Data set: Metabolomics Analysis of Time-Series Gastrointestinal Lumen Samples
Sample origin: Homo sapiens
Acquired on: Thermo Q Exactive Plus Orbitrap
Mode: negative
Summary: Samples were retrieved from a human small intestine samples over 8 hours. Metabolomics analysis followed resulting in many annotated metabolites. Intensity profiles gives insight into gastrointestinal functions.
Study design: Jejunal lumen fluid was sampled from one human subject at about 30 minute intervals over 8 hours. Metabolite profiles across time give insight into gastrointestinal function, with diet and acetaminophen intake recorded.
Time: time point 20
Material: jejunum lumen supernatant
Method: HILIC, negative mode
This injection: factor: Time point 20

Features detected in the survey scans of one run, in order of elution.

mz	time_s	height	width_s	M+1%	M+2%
61.987	485	1.8e5	1	-	-
309.067	485	8.0e4	4	-	-
232.924	486	1.4e5	12	-	-
116.024	486	8.6e4	9	-	-
116.927	486	3.3e5	4	-	-
102.955	486	3.9e5	6	-	-
104.952	486	1.2e5	11	-	-
238.931	486	1.2e5	8	-	-
306.918	486	1.1e5	12	-	-
92.926	486	9.2e4	3	-	-
281.113	486	7.1e4	3	16	-
257.054	486	7.0e4	2	-	-
61.987	487	1.9e5	4	-	-
245.113	487	1.7e5	2	13	-
371.118	487	1.1e5	3	14	-
258.145	488	2.0e5	2	12	-
316.150	488	1.0e5	2	14	-
274.140	488	4.3e5	2	11	-
361.090	488	1.9e5	2	12	29
301.151	488	1.7e5	2	14	-
259.129	488	1.3e5	2	14	-
65.013	488	9.3e4	14	-	-
256.093	488	9.1e4	2	9	-
116.927	489	3.3e5	1	-	-
102.955	489	3.2e5	2	-	-
318.166	489	4.5e5	4	15	2
116.927	490	3.4e5	2	-	-
285.106	490	2.7e5	3	12	-
218.121	490	1.8e5	5	-	-
288.156	490	1.6e5	5	-	-
353.093	490	7.1e4	2	-	-
190.927	490	6.5e4	12	-	-
132.866	491	2.4e5	11	-	-
130.061	491	2.3e5	1	-	-
278.114	491	1.2e5	3	15	-
261.028	491	8.4e4	2	-	-
130.061	492	5.1e5	2	4	-
201.067	492	4.8e5	3	6	-
133.079	492	3.5e5	3	5	-
286.132	492	2.2e5	2	-	-
266.036	492	1.4e5	3	8	-
227.103	492	1.3e5	4	13	-
334.024	492	1.2e5	4	-	-
191.038	492	1.1e5	3	-	-
269.055	492	9.9e4	3	-	-
436.182	492	8.9e4	2	22	-
187.107	492	8.7e4	3	-	-
354.119	492	7.2e4	3	-	-
289.151	492	7.0e4	2	-	-
276.101	492	6.8e4	2	-	-
193.034	492	6.7e4	14	-	-
346.161	493	4.5e5	2	16	-
235.075	493	1.4e5	2	-	-
337.042	493	6.9e4	4	-	-
287.051	493	4.1e5	3	10	-
357.103	493	4.0e5	3	16	-
100.932	493	3.9e5	20	-	-
347.074	493	3.4e5	3	10	32
191.055	493	2.1e5	48	9	-
349.101	493	1.9e5	3	14	28
111.018	493	1.7e5	3	-	-
311.098	493	1.7e5	3	13	-
113.023	493	1.6e5	4	-	-
94.979	493	1.3e5	3	-	-
143.950	493	9.8e4	4	-	-
129.018	493	8.6e4	9	-	-
157.930	493	8.6e4	4	-	-
487.251	493	6.8e4	2	-	-
116.927	494	4.9e5	4	-	-
185.092	494	3.9e5	4	8	4
278.998	494	3.5e5	3	14	-
277.992	494	2.9e5	3	-	-
218.962	494	2.9e5	6	-	-
140.985	494	2.8e5	4	-	-
229.936	494	2.6e5	4	-	-
359.193	494	2.5e5	2	14	-
271.090	494	2.3e5	2	10	-
132.866	494	2.2e5	2	-	-
173.092	494	1.8e5	6	9	-
353.087	494	1.7e5	5	21	-
188.940	494	1.7e5	4	12	-
274.973	494	1.6e5	3	11	-
119.033	494	1.3e5	6	-	-
154.946	494	1.2e5	6	-	-
173.956	494	1.2e5	7	14	-
318.108	494	1.1e5	3	20	-
160.051	494	9.7e4	4	-	-
165.021	494	9.5e4	4	-	-
147.028	494	8.3e4	4	-	-
159.045	494	7.5e4	4	-	-
142.980	494	6.5e4	5	-	-
61.987	494	2.9e5	9	-	-
196.071	494	1.8e5	2	8	-
316.947	495	2.5e5	7	-	-
237.087	495	1.8e5	2	11	-
298.101	495	8.7e4	2	-	-
238.931	495	7.2e4	8	-	-
384.934	496	8.9e4	7	8	-
267.145	496	1.6e5	4	14	-
403.070	497	6.7e4	3	18	-
